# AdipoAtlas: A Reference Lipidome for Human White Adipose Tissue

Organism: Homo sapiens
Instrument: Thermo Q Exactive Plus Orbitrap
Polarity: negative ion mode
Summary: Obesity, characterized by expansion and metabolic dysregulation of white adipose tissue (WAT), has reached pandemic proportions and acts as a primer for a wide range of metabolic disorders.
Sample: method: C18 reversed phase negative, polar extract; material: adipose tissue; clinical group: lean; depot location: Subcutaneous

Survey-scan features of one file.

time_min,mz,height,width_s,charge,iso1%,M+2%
12.48,627.399,5.6e5,10,1,36,8
12.48,458.879,8.5e4,149,-,-,-
12.52,786.843,4.9e4,23,-,-,-
12.52,463.896,4.3e4,24,-,-,-
12.54,376.904,7.6e4,27,-,-,-
12.54,656.825,4.5e4,24,-,-,-
12.54,850.554,4.1e4,11,-,-,-
12.54,461.364,5.5e4,7,-,-,-
12.55,310.931,8.9e5,37,-,-,-
12.55,955.594,1.0e5,9,1,71,-
12.56,604.872,5.7e4,26,-,-,-
12.57,486.417,7.4e4,12,1,38,-
12.57,646.857,5.9e4,24,-,-,-
12.57,298.887,5.0e4,27,-,-,-
12.57,521.914,4.1e4,23,-,-,-
12.57,432.865,4.1e4,24,-,-,-
12.60,508.876,2.0e5,29,-,-,-
12.61,572.852,1.1e5,24,-,-,-
12.62,216.937,6.6e4,23,-,-,-
12.63,594.854,4.4e4,26,-,-,-
12.63,354.909,4.3e4,19,-,-,-
12.63,236.759,4.0e4,23,-,-,-
12.64,578.869,1.0e5,25,-,-,-
12.64,598.855,8.6e4,25,-,-,-
12.64,588.837,6.2e4,25,1,20,-
12.65,512.878,5.6e4,25,-,-,-
12.65,327.921,4.4e4,27,-,-,-
12.66,304.914,2.3e5,225,-,-,-
12.66,718.856,9.1e4,25,-,-,-
12.67,957.610,1.7e5,9,1,65,-
12.67,372.901,1.5e5,195,-,-,-
12.67,656.885,9.4e4,25,-,-,-
12.67,640.839,6.6e4,25,-,-,-
12.67,526.867,6.4e4,38,-,-,-
12.67,553.249,4.6e4,11,1,31,-
12.67,724.873,4.5e4,24,-,-,-
12.67,170.833,4.2e4,24,-,-,-
12.67,424.912,8.6e4,31,-,-,-
12.67,462.880,8.0e4,31,-,-,-
12.67,712.839,6.8e4,25,-,-,-
